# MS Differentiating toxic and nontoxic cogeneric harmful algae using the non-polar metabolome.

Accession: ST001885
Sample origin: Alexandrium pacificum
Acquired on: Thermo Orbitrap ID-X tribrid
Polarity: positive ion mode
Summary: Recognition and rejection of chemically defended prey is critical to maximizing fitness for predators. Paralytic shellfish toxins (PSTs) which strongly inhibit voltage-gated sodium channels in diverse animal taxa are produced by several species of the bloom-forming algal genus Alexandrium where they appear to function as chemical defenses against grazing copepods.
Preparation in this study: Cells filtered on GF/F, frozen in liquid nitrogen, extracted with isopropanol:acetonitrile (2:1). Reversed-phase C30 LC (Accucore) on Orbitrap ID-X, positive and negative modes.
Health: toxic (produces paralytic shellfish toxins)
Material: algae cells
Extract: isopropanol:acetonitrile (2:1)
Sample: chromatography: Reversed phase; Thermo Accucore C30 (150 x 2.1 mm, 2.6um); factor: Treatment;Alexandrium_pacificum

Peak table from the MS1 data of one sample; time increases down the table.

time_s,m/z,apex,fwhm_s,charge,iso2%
350,812.619,1.4e6,5,1,16
350,1276.044,7.1e5,4,1,48
350,634.577,5.8e5,11,1,-
351,758.222,2.8e6,4,1,37
351,616.551,1.3e6,5,1,9
351,1242.024,9.3e5,4,1,36
351,684.593,8.2e5,6,1,-
351,621.507,7.3e5,5,1,-
352,610.577,2.9e6,5,1,8
352,540.499,2.5e6,5,1,5
352,614.514,2.2e6,6,1,10
352,545.454,1.8e6,5,1,8
352,624.593,1.1e6,6,1,9
352,295.263,1.0e6,4,1,-
352,798.682,7.9e5,6,1,16
352,567.510,5.8e5,4,1,-
352,1208.003,1.4e6,4,1,40
352,575.503,1.1e6,4,1,-
352,507.525,8.8e5,4,1,-
352,638.572,8.6e5,4,1,-
352,341.248,7.4e5,12,1,-
352,683.483,6.0e5,4,1,-
353,615.496,4.1e6,4,1,10
354,594.630,6.1e5,6,1,-
355,436.342,1.6e6,44,-,-
356,636.556,1.7e6,5,1,8
359,762.603,1.7e6,5,1,17
359,888.693,1.7e6,5,1,14
359,972.786,1.6e6,5,1,22
359,916.724,1.6e6,4,1,15
360,958.771,2.7e6,4,1,20
360,893.648,6.6e5,5,1,20
360,665.512,5.9e5,6,1,-
361,660.556,2.2e6,6,1,10
363,1084.838,5.5e5,4,1,30
364,982.771,8.1e5,5,1,21
364,642.546,1.9e6,12,1,11
364,943.663,9.4e5,6,1,19
364,619.470,6.3e5,17,-,-
365,1008.786,4.3e6,5,1,23
365,938.708,3.0e6,7,1,-
365,1022.802,2.6e6,6,1,27
365,614.514,2.5e6,5,1,8
365,966.739,2.3e6,6,1,23
367,769.607,8.3e5,5,1,13
367,351.253,2.0e6,4,1,-
367,747.625,9.0e5,5,1,17
367,730.671,7.5e5,5,1,-
368,629.551,2.9e6,4,1,10
368,610.541,1.6e6,6,1,9
368,716.655,1.1e6,6,1,-
368,1275.120,9.3e5,3,1,41
368,673.588,9.3e5,5,-,-
368,1218.023,8.9e5,4,1,37
368,1244.039,8.8e5,6,1,45
368,661.588,8.6e5,4,1,-
368,667.506,8.4e5,5,1,16
368,1040.755,6.1e5,4,1,27
368,902.708,5.8e5,4,1,16
369,687.603,6.3e5,5,1,16
370,832.606,1.6e6,5,1,13
371,820.606,8.3e5,5,1,18
371,652.671,3.8e6,5,1,9
371,565.567,3.7e6,4,1,7
371,666.687,3.1e6,5,1,11
371,610.625,1.7e6,4,1,10
372,636.556,1.5e6,6,1,11
372,762.603,8.2e5,5,1,24
372,967.579,6.5e5,5,1,-
372,736.588,1.0e6,6,1,17
372,952.724,6.3e5,6,1,21
373,844.703,6.6e5,5,1,18
373,980.755,6.1e5,6,1,-
374,594.546,1.6e6,4,1,11
374,566.514,1.1e6,4,1,-
374,830.687,1.0e6,4,1,14
374,760.609,8.7e5,4,1,-
374,549.488,8.2e5,4,1,-
374,636.593,6.8e5,5,1,-
374,788.640,6.7e5,5,1,22
374,571.470,5.5e5,4,1,-
375,413.266,7.2e5,20,1,-
376,958.771,6.0e5,4,1,-
377,1060.818,1.2e6,5,1,22
377,784.666,7.1e5,6,1,-
377,1074.833,6.0e5,5,1,32
377,713.590,9.3e5,3,1,-
377,990.739,8.7e5,4,1,-
377,850.656,6.4e5,20,1,-
378,925.488,2.9e6,4,1,39
378,616.509,1.4e6,4,1,10
378,1030.603,9.4e5,4,1,35
378,1044.619,5.9e5,4,1,39
379,712.588,3.6e6,4,1,9
379,984.786,3.1e6,4,1,21
379,810.625,2.4e6,4,1,14
379,880.703,2.2e6,4,1,20
379,894.718,1.5e6,4,1,21
379,942.739,1.4e6,4,1,19
379,838.656,9.3e5,4,1,25
379,669.546,8.0e5,4,1,-
379,959.493,7.2e5,3,1,26
379,1360.065,6.9e5,4,1,43
379,965.481,5.8e5,5,1,56
380,714.603,3.0e6,5,1,11
380,914.708,2.5e6,4,1,-
380,922.771,2.2e6,4,1,18
380,998.802,1.7e6,4,1,23
380,866.708,1.5e6,5,1,17
380,908.755,3.7e6,4,1,19
380,838.677,2.7e6,4,1,17
380,843.632,5.5e5,5,1,-
381,900.729,2.2e6,4,1,22
381,649.517,1.3e6,4,1,-
381,938.708,1.1e6,6,1,-
381,920.734,6.5e5,5,1,-
381,1010.802,9.7e5,4,1,-
381,590.551,8.1e5,4,1,-
381,836.640,7.5e5,5,1,-
381,907.722,7.2e5,6,-,-
381,677.656,6.8e5,4,1,-
382,660.556,2.1e6,6,1,11
382,1008.786,1.2e6,5,1,-
382,1022.802,8.9e5,4,1,-
382,966.739,8.2e5,4,1,-
382,635.609,6.8e5,4,1,-
382,760.609,7.2e5,4,1,-
382,480.514,7.1e5,5,1,-
383,830.687,7.6e5,4,1,16
383,844.702,5.8e5,3,1,-
383,747.625,2.1e6,6,1,13
384,672.593,3.1e6,4,1,12
384,906.661,2.7e6,4,1,23
384,700.624,9.1e5,4,-,-
384,677.548,7.5e5,4,1,-
384,1022.744,6.2e5,14,-,-
384,962.723,6.0e5,3,1,-
385,866.630,1.5e6,3,1,17
385,1254.866,1.4e6,4,1,32
385,883.585,1.2e6,4,1,20
385,911.745,9.5e5,4,1,-
385,1166.787,7.1e5,4,1,-
385,948.708,6.8e5,4,1,27
385,802.635,5.9e5,4,1,-
385,1092.738,2.9e6,3,1,24
385,1070.823,9.5e5,5,1,30
385,850.656,7.3e5,5,1,-
385,967.579,6.9e5,3,1,-
385,1030.749,5.8e5,19,1,-
386,880.724,1.1e6,3,1,24
386,952.703,8.8e5,5,1,-
386,1046.744,6.6e5,19,1,-
386,776.724,6.1e5,4,1,-
386,720.662,2.0e6,3,1,10
386,762.709,1.4e6,3,1,21
386,857.648,1.1e6,4,1,-
386,712.609,7.0e5,6,1,-
386,883.664,7.0e5,2,1,-
386,895.722,6.1e5,6,1,-
387,697.586,3.3e6,3,1,12
387,832.241,2.6e6,4,1,46
387,810.625,1.7e6,6,1,19
387,852.692,1.6e6,4,1,18
387,854.630,1.3e6,5,1,-
387,746.677,1.2e6,4,1,-
387,788.724,7.5e5,4,1,-
387,1380.913,6.7e5,4,1,-
387,964.724,6.3e5,9,1,-
387,1155.047,2.5e6,3,1,28
387,723.601,2.0e6,4,1,13
387,1094.753,1.1e6,4,1,30
387,920.698,7.6e5,10,1,-
387,878.708,6.2e5,4,1,-
388,551.503,2.8e6,4,1,-
388,392.288,1.5e6,6,1,-
388,872.698,1.4e6,4,1,14
388,836.640,1.1e6,4,1,-
388,852.671,1.1e6,7,1,-
388,1181.063,3.7e6,3,1,36
388,890.708,1.7e6,3,1,20
388,864.693,9.5e5,3,1,-
388,974.802,5.9e5,4,-,-
389,371.316,1.9e6,6,-,-
389,339.289,1.2e6,4,-,-
389,946.713,1.1e6,16,1,-
389,595.530,1.0e6,3,1,-
389,896.698,9.4e5,3,1,-
389,642.525,9.0e5,4,-,-
389,685.499,5.6e5,6,1,-
390,1207.079,4.6e6,3,1,34
390,525.488,3.4e6,4,1,5
390,940.723,2.7e6,4,1,-
390,922.714,2.1e6,9,1,-
390,1104.063,1.7e6,3,1,34
390,313.274,1.6e6,4,1,-
390,916.724,1.2e6,3,1,-
390,710.593,1.0e6,3,1,-
390,1338.081,8.2e5,3,1,56
390,640.588,7.8e5,4,1,-
390,1006.750,6.4e5,12,-,-
390,899.818,6.2e5,3,1,-
390,812.619,6.2e5,3,1,-
390,554.598,6.2e5,3,1,-
390,743.559,4.3e6,4,1,13
390,610.661,3.2e6,5,1,10
390,542.514,2.9e6,4,1,-
390,766.635,1.2e6,5,1,21
390,736.609,9.2e5,4,1,-
390,1010.802,8.5e5,6,1,-
390,794.687,5.9e5,4,1,-
390,721.577,5.7e5,3,-,-
391,1024.818,6.2e5,6,1,-
391,297.279,5.9e5,4,-,-
391,648.593,3.7e6,4,1,12
391,638.572,3.2e6,4,1,8
391,535.556,1.5e6,4,1,-
391,570.546,1.0e6,4,1,-
391,643.528,9.7e5,4,1,-
391,769.574,9.2e5,3,1,-
391,1238.050,7.6e5,3,1,-
391,653.548,7.0e5,3,1,-
392,902.687,1.6e6,13,1,-
392,622.661,1.1e6,3,-,-
392,642.603,9.8e5,4,1,-
392,856.703,9.7e5,4,1,-
392,647.559,8.8e5,3,1,-
392,688.609,6.5e5,4,-,-
392,806.687,6.2e5,4,1,-
392,676.624,5.9e5,4,1,-
392,924.729,5.7e5,6,-,-
392,895.621,3.0e6,4,1,25
392,792.614,7.7e5,4,-,-
392,838.677,6.3e5,4,-,-
393,1254.866,2.8e6,4,1,33
393,918.698,1.9e6,3,1,-
393,881.627,1.3e6,2,1,-
393,688.588,6.0e5,4,1,-
393,667.527,5.6e5,4,-,-
393,1355.805,1.4e6,3,1,-
393,877.675,1.3e6,11,-,-
393,840.672,7.6e5,4,1,-
394,1116.771,1.8e6,4,1,23
394,1372.832,1.0e6,3,1,35
394,973.509,7.3e5,4,1,50
394,1004.734,6.4e5,14,1,-
394,950.723,3.1e6,3,1,25
394,826.713,2.2e6,5,1,13
394,978.776,1.6e6,5,1,17
395,885.601,2.9e6,4,1,19
395,868.645,2.3e6,3,1,21
395,964.739,1.7e6,4,1,-
395,675.604,1.6e6,4,1,-
395,892.645,1.6e6,4,1,22
395,906.718,1.4e6,5,-,-
395,972.729,9.6e5,11,-,-
395,604.566,7.9e5,3,1,-
395,907.656,6.4e5,3,-,-
396,726.640,3.7e6,3,1,14
396,703.564,3.0e6,4,1,14
396,852.671,1.3e6,4,1,-
396,804.614,3.5e6,3,1,13
396,944.755,2.6e6,3,1,27
397,921.679,1.5e6,3,1,-
397,856.645,1.1e6,4,1,-
397,479.392,9.1e5,10,1,-
397,881.627,6.9e5,4,-,-
397,596.561,3.2e6,4,1,10
397,748.567,8.9e5,6,1,82
398,886.713,3.3e6,4,1,15
398,652.624,2.2e6,4,1,-
398,573.485,2.1e6,3,1,-
398,928.760,1.9e6,3,1,-
398,595.541,9.6e5,4,1,-
398,994.771,2.7e6,4,1,26
398,971.695,1.9e6,3,1,24
398,295.263,1.1e6,4,-,-
398,1022.802,5.8e5,4,1,-
399,798.640,1.6e6,5,1,-
399,822.682,1.2e6,4,1,16
399,1020.786,7.5e5,3,1,-
399,690.603,6.0e5,3,-,-
399,992.755,4.1e6,4,1,8
399,1062.833,2.8e6,3,1,21
399,876.672,2.4e6,11,-,-
399,1076.849,1.8e6,3,1,26
399,883.643,1.3e6,7,1,24
399,1369.821,9.6e5,4,1,51
399,854.687,9.5e5,12,1,-
399,1386.848,8.1e5,3,1,40
399,1250.917,7.6e5,3,1,42
399,942.740,6.4e5,8,1,-
400,906.776,1.6e6,3,1,18
400,1582.138,1.5e6,3,1,47
400,761.641,9.8e5,3,1,-
400,818.630,7.7e5,3,1,-
400,802.656,7.6e5,12,-,-
401,800.604,1.8e6,2,1,-
401,688.588,1.3e6,4,1,-
401,730.598,1.2e6,4,1,-
401,618.525,1.1e6,4,1,-
401,1099.709,1.0e6,3,1,30
401,814.620,7.6e5,3,-,-
401,1144.803,6.5e5,4,1,-
401,973.732,6.4e5,10,-,-
401,862.714,5.6e5,4,1,-
401,934.692,2.4e6,3,1,21
401,692.583,9.1e5,3,1,-
401,603.533,9.0e5,3,1,-
401,932.733,8.4e5,6,-,-
401,303.253,5.9e5,3,-,-
401,626.608,5.9e5,3,-,-
402,910.693,2.7e6,3,1,-
402,887.616,1.8e6,3,1,16
402,1120.769,1.8e6,3,1,-
402,911.617,1.6e6,3,1,-
402,806.687,1.5e6,3,1,-
402,898.714,1.2e6,7,1,47
402,990.755,1.1e6,3,1,-
402,882.718,9.3e5,4,-,-
402,740.640,7.9e5,3,1,-
402,928.702,6.0e5,7,1,-
402,906.260,3.0e6,3,1,46
402,894.661,2.9e6,3,1,-
402,948.729,2.2e6,7,1,-
402,976.739,1.9e6,3,1,-
402,885.671,1.8e6,3,-,-
402,904.761,1.3e6,4,1,-
402,994.722,9.9e5,4,1,41
402,884.755,8.7e5,3,1,-
402,872.698,8.4e5,9,-,-
402,784.624,7.8e5,5,1,-
402,954.718,7.5e5,6,1,-
402,842.630,6.1e5,3,1,-
402,698.572,6.1e5,3,-,-
402,762.625,5.9e5,3,-,-
403,806.630,3.2e6,3,1,15
403,948.765,6.6e5,10,-,-
403,910.714,6.0e5,7,1,-
403,1332.913,1.2e6,4,1,26
403,742.598,1.1e6,3,1,-
403,856.645,7.5e5,5,-,-
404,1824.450,6.6e5,2,1,-
404,783.648,6.3e5,4,1,-
404,1289.864,5.8e5,3,1,-
404,593.598,2.8e6,3,1,-
404,680.703,1.9e6,4,1,-
404,664.588,1.8e6,3,1,-
404,1761.402,1.6e6,3,1,75
404,1047.818,1.1e6,4,1,-
404,974.673,6.3e5,4,1,-
404,969.759,6.3e5,7,-,-
404,873.701,5.5e5,7,-,-
405,892.724,4.7e6,4,1,16
405,950.802,4.7e6,3,1,20
405,1118.787,4.3e6,3,1,26
405,812.698,3.9e6,3,1,20
405,962.802,2.9e6,3,1,16
405,976.818,1.9e6,3,1,-
405,694.719,1.8e6,3,1,-
405,1122.785,1.7e6,3,1,-
405,694.577,1.0e6,8,1,-
406,903.564,2.2e6,4,1,26
406,924.729,1.1e6,13,1,-
406,782.645,9.1e5,5,-,-
406,909.659,8.8e5,3,-,-
406,1020.738,8.4e5,3,1,-
406,1004.791,8.3e5,4,1,-
406,1150.886,6.7e5,3,1,37
406,1778.359,6.2e5,5,1,-
406,1092.813,6.0e5,3,-,-
406,1218.860,5.8e5,3,1,-
406,1094.787,4.3e6,4,1,26
406,887.616,3.6e6,3,1,20
406,910.693,3.6e6,2,1,-
406,932.731,2.6e6,8,-,-
406,1382.929,2.3e6,3,1,34
406,804.672,1.8e6,11,1,-
406,885.658,7.9e5,6,-,-
406,810.639,5.7e5,2,-,-
407,966.755,4.3e6,3,1,19
407,870.661,3.4e6,4,1,-
407,880.724,1.2e6,4,-,-
407,906.740,1.1e6,3,1,-
407,938.722,7.0e5,4,1,-
407,828.672,6.4e5,6,1,-
407,820.703,5.9e5,6,1,-
407,900.729,2.8e6,4,1,-
407,881.727,1.3e6,3,-,-
407,719.559,1.1e6,4,1,-
407,173.448,9.6e5,2,-,-
407,1797.304,9.3e5,3,1,78
407,1823.318,7.4e5,2,1,-
408,833.649,3.7e6,4,1,-
408,978.755,3.5e6,3,1,25
408,933.737,1.9e6,7,-,-
408,974.744,1.9e6,7,-,-
408,959.687,1.5e6,4,1,23
408,1254.866,1.4e6,4,1,-
408,766.656,1.3e6,4,-,-
408,740.640,1.3e6,3,1,34
